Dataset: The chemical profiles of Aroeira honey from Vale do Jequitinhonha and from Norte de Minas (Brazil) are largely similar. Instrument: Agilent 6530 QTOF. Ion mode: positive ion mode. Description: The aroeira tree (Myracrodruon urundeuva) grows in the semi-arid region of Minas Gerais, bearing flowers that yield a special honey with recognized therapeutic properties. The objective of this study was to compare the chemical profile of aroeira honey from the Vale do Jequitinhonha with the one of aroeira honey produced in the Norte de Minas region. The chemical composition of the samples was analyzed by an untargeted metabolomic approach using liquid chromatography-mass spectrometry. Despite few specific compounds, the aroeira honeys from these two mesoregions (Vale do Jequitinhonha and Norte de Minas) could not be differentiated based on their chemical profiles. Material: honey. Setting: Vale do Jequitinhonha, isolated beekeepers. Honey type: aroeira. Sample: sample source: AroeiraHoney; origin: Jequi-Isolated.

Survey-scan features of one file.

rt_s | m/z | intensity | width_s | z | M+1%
532 | 413.266 | 1.2e4 | 10 | 1 | 29
532 | 221.011 | 1.2e4 | 7 | - | -
532 | 373.182 | 1.0e4 | 5 | 1 | 17
532 | 302.145 | 6.9e3 | 5 | - | -
534 | 303.134 | 1.0e5 | 4 | 1 | 18
534 | 289.125 | 1.7e4 | 5 | 1 | 12
534 | 285.123 | 1.3e4 | 4 | 1 | 19
534 | 144.080 | 1.1e5 | 4 | 1 | 12
534 | 132.080 | 3.3e4 | 4 | 1 | 12
535 | 130.064 | 5.7e3 | 4 | 1 | 16
537 | 293.099 | 1.1e4 | 4 | 1 | 17
538 | 349.183 | 2.4e4 | 4 | 1 | 17
539 | 146.061 | 1.2e6 | 6 | 1 | 18
539 | 117.056 | 1.0e4 | 5 | - | -
539 | 118.064 | 1.1e4 | 5 | 1 | 11
539 | 128.048 | 6.1e3 | 5 | - | -
540 | 135.117 | 6.7e3 | 4 | - | -
540 | 211.130 | 4.4e4 | 4 | 1 | 13
540 | 273.101 | 1.2e4 | 4 | - | -
540 | 451.213 | 5.7e3 | 3 | 1 | 26
541 | 227.125 | 1.4e4 | 6 | - | -
541 | 153.126 | 6.1e3 | 5 | - | -
542 | 130.158 | 5.1e4 | 14 | 1 | 11
543 | 333.144 | 8.9e3 | 4 | 1 | 21
544 | 299.103 | 8.1e3 | 4 | 1 | 24
545 | 276.159 | 6.3e3 | 5 | 1 | 24
546 | 303.134 | 9.4e4 | 4 | 1 | 18
546 | 285.123 | 1.2e4 | 4 | 1 | 23
549 | 209.114 | 1.4e4 | 5 | - | -
550 | 373.183 | 3.9e4 | 4 | 1 | 18
550 | 227.125 | 3.6e4 | 4 | 1 | 12
550 | 244.096 | 1.2e4 | 4 | 1 | 21
551 | 211.130 | 2.3e5 | 5 | 1 | 10
551 | 451.213 | 1.7e5 | 4 | 1 | 21
551 | 273.100 | 5.4e4 | 4 | 1 | 12
551 | 461.242 | 5.1e4 | 4 | 1 | 25
551 | 135.116 | 2.9e4 | 4 | 1 | 13
551 | 190.111 | 2.3e4 | 4 | 2 | 21
551 | 435.235 | 2.3e4 | 6 | 1 | 33
551 | 263.072 | 1.9e4 | 5 | 1 | 15
551 | 257.123 | 1.5e4 | 5 | 1 | 23
551 | 513.213 | 1.5e4 | 4 | 1 | 21
551 | 107.084 | 1.5e4 | 4 | 1 | 14
551 | 467.190 | 1.4e4 | 4 | 1 | 27
551 | 321.030 | 1.1e4 | 4 | 1 | 11
551 | 445.264 | 7.7e3 | 5 | 1 | 35
551 | 325.072 | 7.6e3 | 4 | 1 | 14
551 | 509.172 | 6.8e3 | 4 | 1 | 22
551 | 279.046 | 6.7e3 | 4 | 1 | 17
551 | 199.116 | 6.0e3 | 4 | 2 | 24
551 | 247.094 | 5.8e3 | 6 | 1 | 29
552 | 153.127 | 2.4e4 | 5 | 1 | 11
552 | 209.084 | 1.7e4 | 4 | 1 | 11
552 | 127.006 | 1.1e4 | 4 | - | -
552 | 181.105 | 7.9e3 | 4 | 2 | 34
552 | 455.208 | 6.2e3 | 4 | 1 | 23
552 | 195.156 | 6.2e3 | 6 | - | -
552 | 563.109 | 5.8e3 | 3 | 1 | 24
553 | 229.097 | 1.1e4 | 4 | 1 | 18
555 | 225.109 | 2.3e4 | 4 | 1 | 11
555 | 362.196 | 7.0e3 | 4 | 1 | 26
555 | 276.159 | 6.4e3 | 5 | 1 | 24
556 | 285.123 | 1.4e4 | 4 | 1 | 23
556 | 258.148 | 7.4e3 | 4 | 1 | 30
557 | 215.081 | 6.7e3 | 5 | 1 | 25
557 | 209.114 | 2.4e4 | 5 | 1 | 14
561 | 301.137 | 4.1e4 | 8 | 1 | 17
561 | 144.080 | 3.3e4 | 4 | 1 | 11
561 | 381.117 | 8.1e3 | 9 | 1 | 25
561 | 218.996 | 7.9e3 | 5 | 1 | 14
561 | 194.974 | 7.1e3 | 5 | - | -
562 | 225.013 | 1.3e4 | 4 | 1 | 12
562 | 135.043 | 9.0e4 | 5 | 1 | 9
563 | 359.131 | 9.7e3 | 5 | 1 | 28
563 | 409.183 | 7.1e3 | 4 | - | -
564 | 273.123 | 1.1e4 | 5 | 1 | 21
564 | 373.183 | 5.8e3 | 6 | - | -
564 | 393.209 | 1.7e4 | 4 | 1 | 21
566 | 301.130 | 2.3e4 | 5 | - | -
567 | 323.110 | 1.2e4 | 4 | 1 | 20
567 | 333.150 | 2.0e4 | 4 | 1 | 16
567 | 176.069 | 1.1e4 | 4 | 1 | 10
568 | 269.128 | 7.4e3 | 4 | 1 | 18
568 | 185.107 | 6.6e3 | 5 | 1 | 16
568 | 287.138 | 4.1e4 | 4 | 1 | 17
569 | 273.094 | 8.2e3 | 6 | - | -
569 | 409.183 | 1.2e4 | 5 | 1 | 25
570 | 272.091 | 2.1e4 | 4 | - | -
571 | 301.124 | 2.5e4 | 5 | - | -
573 | 321.094 | 7.9e3 | 8 | 1 | 17
574 | 323.109 | 9.2e3 | 4 | 1 | 21
574 | 106.065 | 8.8e3 | 4 | - | -
574 | 922.010 | 2.2e4 | 28 | 1 | 18
574 | 144.043 | 2.2e4 | 5 | 1 | 13
574 | 190.049 | 1.1e4 | 5 | 1 | 15
576 | 159.091 | 1.1e4 | 3 | - | -
576 | 158.095 | 6.9e3 | 6 | - | -
576 | 200.106 | 6.2e3 | 4 | - | -
577 | 457.196 | 8.3e3 | 9 | 1 | 34
577 | 173.106 | 5.6e3 | 4 | - | -
578 | 144.080 | 5.7e4 | 4 | 1 | 12
578 | 146.059 | 1.4e4 | 5 | 1 | 12
580 | 283.107 | 2.6e4 | 43 | - | -
580 | 144.173 | 2.6e4 | 11 | 1 | 13
580 | 106.064 | 8.5e3 | 6 | - | -
581 | 171.089 | 6.5e3 | 5 | - | -
581 | 199.085 | 1.7e4 | 4 | - | -
581 | 195.063 | 5.7e3 | 5 | - | -
582 | 181.075 | 1.1e4 | 4 | 1 | 13
582 | 309.122 | 2.1e4 | 4 | 1 | 24
583 | 169.075 | 2.8e5 | 4 | 1 | 12
586 | 301.125 | 2.5e4 | 12 | 1 | 17
588 | 437.235 | 1.7e4 | 4 | 1 | 22
588 | 371.166 | 8.8e3 | 5 | 1 | 23
588 | 351.104 | 5.7e4 | 5 | 1 | 17
588 | 243.112 | 1.6e4 | 4 | 1 | 18
588 | 195.090 | 7.6e3 | 4 | 1 | 15
588 | 367.077 | 6.1e3 | 5 | 1 | 16
589 | 121.063 | 2.6e4 | 5 | 1 | 12
589 | 311.112 | 6.2e3 | 5 | 1 | 23
590 | 301.131 | 3.0e4 | 5 | 1 | 19
590 | 384.154 | 7.6e3 | 4 | 1 | 33
590 | 106.063 | 7.1e3 | 5 | - | -
591 | 457.195 | 6.0e3 | 5 | - | -
593 | 339.133 | 3.6e4 | 5 | 1 | 23
595 | 377.177 | 1.3e4 | 5 | 1 | 18
595 | 302.138 | 5.7e3 | 4 | - | -
595 | 174.053 | 1.5e4 | 4 | 1 | 15
595 | 149.094 | 6.2e3 | 4 | 1 | 18
596 | 249.108 | 2.1e4 | 5 | 1 | 14
596 | 209.115 | 1.2e4 | 5 | - | -
596 | 499.141 | 7.8e3 | 4 | 1 | 21
597 | 337.088 | 8.4e3 | 5 | - | -
599 | 295.143 | 4.4e4 | 4 | 1 | 21
600 | 324.122 | 1.2e4 | 4 | 1 | 30
600 | 307.142 | 1.1e4 | 6 | 1 | 26
600 | 130.063 | 8.4e3 | 14 | - | -
600 | 158.058 | 8.0e3 | 5 | - | -
600 | 159.066 | 5.9e3 | 3 | - | -
601 | 317.119 | 1.3e4 | 4 | 1 | 13
603 | 255.111 | 9.2e3 | 5 | 1 | 22
604 | 170.055 | 1.8e4 | 4 | 1 | 11
604 | 106.064 | 6.5e3 | 3 | - | -
604 | 397.138 | 7.0e3 | 4 | 1 | 31
605 | 121.063 | 2.6e4 | 8 | - | -
605 | 271.085 | 7.1e3 | 4 | 1 | 18
606 | 175.084 | 7.3e3 | 4 | - | -
606 | 339.133 | 7.4e5 | 4 | 1 | 21
606 | 361.115 | 2.1e4 | 4 | 1 | 23
606 | 362.194 | 1.3e4 | 5 | - | -
606 | 293.126 | 1.2e4 | 4 | 1 | 20
607 | 351.104 | 6.9e4 | 7 | 1 | 17
607 | 311.111 | 8.8e3 | 7 | 1 | 25
608 | 481.260 | 1.6e4 | 4 | 1 | 19
608 | 120.079 | 1.3e4 | 4 | - | -
610 | 200.105 | 1.5e4 | 5 | - | -
610 | 171.089 | 8.0e3 | 4 | - | -
610 | 455.179 | 5.9e3 | 5 | 1 | 36
611 | 211.121 | 7.1e3 | 4 | - | -
611 | 371.165 | 1.2e4 | 6 | 1 | 19
611 | 233.076 | 6.5e3 | 5 | 1 | 19
614 | 269.127 | 1.1e4 | 4 | 1 | 24
615 | 211.128 | 2.6e4 | 4 | 1 | 13
616 | 337.087 | 1.6e4 | 6 | 1 | 21
616 | 324.122 | 1.5e4 | 4 | 1 | 24
616 | 247.129 | 1.3e4 | 3 | 1 | 10
616 | 172.037 | 1.0e4 | 4 | 1 | 15
616 | 158.058 | 9.1e3 | 5 | - | -
616 | 135.042 | 5.8e3 | 8 | - | -
617 | 207.136 | 1.3e4 | 4 | 1 | 17
617 | 123.079 | 6.6e3 | 5 | - | -
617 | 149.094 | 6.0e3 | 4 | - | -
618 | 421.202 | 1.0e4 | 4 | 1 | 21
619 | 106.063 | 8.0e3 | 4 | - | -
620 | 121.062 | 1.5e4 | 4 | 1 | 13
620 | 226.095 | 1.1e4 | 4 | 1 | 24
622 | 226.153 | 1.7e4 | 4 | 1 | 15
622 | 213.100 | 1.4e4 | 4 | 1 | 19
622 | 195.090 | 1.2e4 | 4 | 1 | 17
622 | 283.106 | 1.6e4 | 4 | 1 | 20
622 | 315.134 | 7.6e3 | 4 | - | -
623 | 395.159 | 7.7e3 | 4 | 1 | 31
625 | 266.115 | 1.9e4 | 5 | 1 | 28
625 | 207.136 | 1.2e4 | 6 | 1 | 22
625 | 120.079 | 7.7e3 | 5 | - | -
626 | 351.168 | 1.9e4 | 7 | 1 | 23
626 | 525.286 | 1.0e4 | 4 | 1 | 28
627 | 213.041 | 1.1e4 | 6 | - | -
627 | 183.089 | 2.3e4 | 6 | 1 | 13
627 | 247.128 | 1.1e4 | 7 | - | -
628 | 361.146 | 1.1e4 | 5 | 1 | 22
629 | 149.021 | 6.0e4 | 7 | 1 | 10
629 | 301.139 | 5.8e4 | 4 | 1 | 18
629 | 106.063 | 9.0e3 | 3 | - | -
629 | 116.105 | 9.1e4 | 10 | 1 | 8
631 | 209.113 | 7.0e3 | 10 | - | -
631 | 121.049 | 6.7e3 | 11 | - | -
634 | 477.200 | 1.1e4 | 6 | 1 | 31
635 | 239.086 | 9.7e3 | 6 | 1 | 12
637 | 251.122 | 7.0e3 | 4 | - | -
638 | 121.061 | 1.4e5 | 4 | 1 | 9
638 | 149.056 | 3.1e4 | 4 | 1 | 10
638 | 205.014 | 2.1e4 | 4 | 1 | 12
638 | 251.019 | 1.6e4 | 4 | 1 | 13
638 | 465.228 | 7.9e3 | 4 | 1 | 27
638 | 109.062 | 7.6e3 | 8 | - | -
638 | 186.040 | 6.9e3 | 3 | 2 | 28
638 | 355.100 | 6.5e3 | 3 | - | -
639 | 355.170 | 2.0e4 | 10 | 1 | 23
640 | 345.150 | 5.8e3 | 5 | 1 | 22
642 | 569.312 | 7.4e3 | 4 | 1 | 27
642 | 241.040 | 1.0e4 | 4 | 1 | 12
642 | 314.126 | 8.1e3 | 5 | - | -
642 | 133.061 | 6.9e3 | 5 | - | -
643 | 189.018 | 1.5e4 | 4 | 1 | 12
643 | 235.024 | 1.2e4 | 4 | 1 | 16
643 | 431.098 | 1.2e4 | 3 | 1 | 16
643 | 137.056 | 9.9e3 | 4 | 1 | 13
643 | 207.028 | 5.9e3 | 5 | - | -
643 | 223.002 | 5.7e3 | 5 | 1 | 15
643 | 241.041 | 1.1e4 | 5 | 1 | 12
645 | 283.104 | 2.8e4 | 4 | - | -
645 | 315.132 | 7.1e3 | 6 | 1 | 22
645 | 317.154 | 6.9e3 | 7 | 1 | 21
646 | 130.061 | 1.5e4 | 4 | 1 | 14
646 | 363.130 | 6.3e3 | 5 | 1 | 21
649 | 243.116 | 7.4e3 | 11 | 1 | 13
650 | 223.129 | 4.4e4 | 4 | 1 | 15
650 | 205.118 | 1.1e4 | 4 | 1 | 20
650 | 245.111 | 1.8e4 | 4 | 1 | 13
651 | 405.170 | 6.7e3 | 5 | 1 | 23
651 | 267.109 | 8.5e3 | 20 | - | -
653 | 455.179 | 1.5e4 | 5 | 1 | 32
656 | 385.143 | 2.6e4 | 11 | 1 | 22
658 | 106.062 | 7.1e3 | 5 | - | -
658 | 303.117 | 9.0e4 | 4 | 1 | 17
658 | 123.077 | 2.0e4 | 4 | 1 | 11
658 | 165.087 | 1.5e4 | 4 | 1 | 12
658 | 263.124 | 7.6e3 | 5 | 1 | 19
658 | 319.083 | 6.4e3 | 4 | 1 | 27
661 | 321.127 | 7.1e3 | 5 | 1 | 19
664 | 106.062 | 8.2e3 | 3 | - | -
664 | 487.212 | 6.8e3 | 5 | 1 | 23
666 | 347.115 | 8.1e3 | 3 | 1 | 22
666 | 345.151 | 6.6e3 | 6 | 1 | 23
666 | 385.144 | 3.5e4 | 7 | 1 | 19
667 | 369.142 | 9.8e3 | 4 | 1 | 29
668 | 185.111 | 1.4e4 | 7 | 1 | 16
669 | 273.164 | 1.1e4 | 11 | 1 | 18
670 | 449.197 | 6.0e3 | 4 | 1 | 24
670 | 353.154 | 4.7e4 | 4 | 1 | 18
670 | 683.324 | 1.4e4 | 3 | 1 | 39
671 | 293.125 | 8.3e3 | 5 | 1 | 23
672 | 121.048 | 6.5e3 | 28 | - | -
672 | 387.159 | 1.3e4 | 5 | 1 | 24
672 | 106.062 | 7.2e3 | 4 | - | -
676 | 245.075 | 5.7e3 | 4 | - | -
679 | 254.076 | 8.2e3 | 5 | - | -
680 | 355.169 | 5.1e4 | 5 | 1 | 21
681 | 455.178 | 1.5e4 | 5 | 1 | 26
683 | 413.261 | 1.2e4 | 46 | - | -
684 | 387.158 | 1.5e4 | 6 | - | -
684 | 121.059 | 2.0e5 | 4 | 1 | 9
684 | 371.076 | 1.0e5 | 4 | 1 | 21
684 | 205.012 | 7.4e4 | 5 | 1 | 10
684 | 355.098 | 3.3e4 | 4 | 1 | 33
684 | 230.061 | 1.4e4 | 5 | - | -
684 | 193.114 | 1.4e4 | 4 | 1 | 17
684 | 393.058 | 1.3e4 | 4 | 1 | 23
684 | 211.029 | 9.4e3 | 4 | - | -
684 | 537.140 | 9.4e3 | 4 | 1 | 29
684 | 235.039 | 8.0e3 | 4 | 1 | 21
684 | 387.048 | 7.1e3 | 4 | 1 | 23
684 | 262.010 | 6.9e3 | 5 | 1 | 27
684 | 246.038 | 6.2e3 | 5 | - | -
685 | 251.018 | 2.0e4 | 5 | - | -
685 | 375.142 | 1.3e4 | 4 | 1 | 26
686 | 391.204 | 6.5e3 | 4 | 1 | 26
686 | 265.091 | 5.0e4 | 4 | 1 | 17
686 | 106.059 | 8.1e3 | 4 | - | -
687 | 247.124 | 6.5e3 | 5 | 1 | 17
688 | 107.070 | 6.5e3 | 102 | - | -
688 | 218.206 | 6.5e3 | 4 | 1 | 15
689 | 118.059 | 3.4e5 | 4 | 1 | 9
689 | 146.054 | 1.5e5 | 4 | 1 | 11
689 | 117.052 | 2.7e4 | 4 | - | -
689 | 281.169 | 1.4e4 | 6 | 1 | 24
693 | 314.133 | 2.7e4 | 4 | 1 | 28
693 | 268.127 | 1.0e4 | 4 | 1 | 31
694 | 399.181 | 2.7e4 | 4 | 1 | 30
694 | 233.070 | 2.1e4 | 4 | 1 | 14
694 | 139.001 | 1.2e4 | 5 | 1 | 8
694 | 227.053 | 4.5e4 | 6 | 1 | 11
694 | 415.159 | 4.4e4 | 4 | 1 | 21
694 | 209.042 | 1.0e4 | 6 | 1 | 14
694 | 243.025 | 8.7e3 | 5 | 1 | 12
694 | 437.141 | 8.0e3 | 4 | - | -
694 | 225.014 | 6.1e3 | 5 | - | -
695 | 301.135 | 4.9e4 | 8 | - | -
695 | 211.086 | 1.9e4 | 5 | - | -
695 | 125.090 | 1.7e4 | 5 | 1 | 10
699 | 109.095 | 6.2e3 | 6 | - | -
700 | 211.059 | 7.9e3 | 5 | 1 | 13
702 | 130.117 | 1.6e4 | 5 | 1 | 12
703 | 277.128 | 6.3e3 | 5 | - | -
705 | 293.124 | 6.9e3 | 5 | - | -
706 | 121.045 | 7.0e3 | 29 | - | -
707 | 250.033 | 7.1e3 | 4 | - | -
708 | 190.995 | 9.7e4 | 4 | 1 | 9
708 | 135.038 | 7.2e4 | 4 | 1 | 10
708 | 343.043 | 5.0e4 | 3 | 1 | 16
708 | 109.059 | 2.2e4 | 8 | 1 | 11
708 | 327.066 | 1.6e4 | 4 | 1 | 33
708 | 153.049 | 1.3e4 | 4 | - | -
708 | 216.045 | 1.2e4 | 5 | 1 | 26
708 | 247.995 | 1.0e4 | 6 | 1 | 21
708 | 495.092 | 9.4e3 | 3 | 1 | 27
708 | 237.000 | 6.8e3 | 5 | - | -
708 | 247.994 | 9.0e3 | 6 | 1 | 24
708 | 232.022 | 5.8e3 | 4 | - | -
708 | 203.047 | 5.7e3 | 41 | - | -
709 | 267.114 | 2.6e4 | 4 | 1 | 14
709 | 369.146 | 1.2e4 | 4 | 1 | 22
711 | 264.096 | 1.5e4 | 4 | 1 | 26
711 | 137.054 | 1.2e4 | 4 | 1 | 16
712 | 345.146 | 1.5e4 | 5 | 1 | 18
715 | 122.092 | 3.1e4 | 113 | - | -
715 | 267.056 | 1.1e4 | 35 | - | -
717 | 265.138 | 2.6e4 | 4 | 1 | 18
717 | 209.074 | 7.0e3 | 4 | - | -
717 | 247.126 | 6.7e3 | 5 | 1 | 22
717 | 163.069 | 6.3e3 | 4 | - | -
717 | 351.090 | 6.1e3 | 52 | - | -
718 | 315.144 | 1.4e4 | 5 | 1 | 27
718 | 178.080 | 1.2e4 | 4 | - | -
718 | 323.133 | 5.8e4 | 4 | 1 | 21
718 | 277.128 | 1.1e4 | 4 | 1 | 32
718 | 375.193 | 8.9e3 | 11 | 1 | 31
718 | 132.075 | 8.1e3 | 4 | - | -
718 | 305.123 | 5.6e3 | 5 | - | -
719 | 106.060 | 6.5e3 | 5 | - | -
720 | 347.079 | 6.2e3 | 56 | - | -
720 | 335.133 | 5.7e3 | 6 | 1 | 23
721 | 333.099 | 7.8e4 | 53 | - | -
721 | 347.114 | 9.9e3 | 29 | - | -
724 | 128.951 | 1.8e4 | 2 | - | -
725 | 267.063 | 2.3e4 | 5 | 1 | 20
726 | 308.089 | 3.2e4 | 5 | 1 | 19
727 | 122.096 | 1.3e4 | 6 | - | -
727 | 110.009 | 1.3e4 | 6 | 1 | 15
727 | 211.095 | 9.5e3 | 5 | 1 | 13
727 | 333.105 | 3.7e4 | 6 | 1 | 20
727 | 149.023 | 1.4e4 | 6 | - | -
727 | 301.141 | 1.1e4 | 6 | 1 | 18
727 | 453.785 | 9.5e3 | 2 | - | -
728 | 172.977 | 9.5e3 | 7 | - | -
728 | 126.972 | 6.0e3 | 4 | - | -
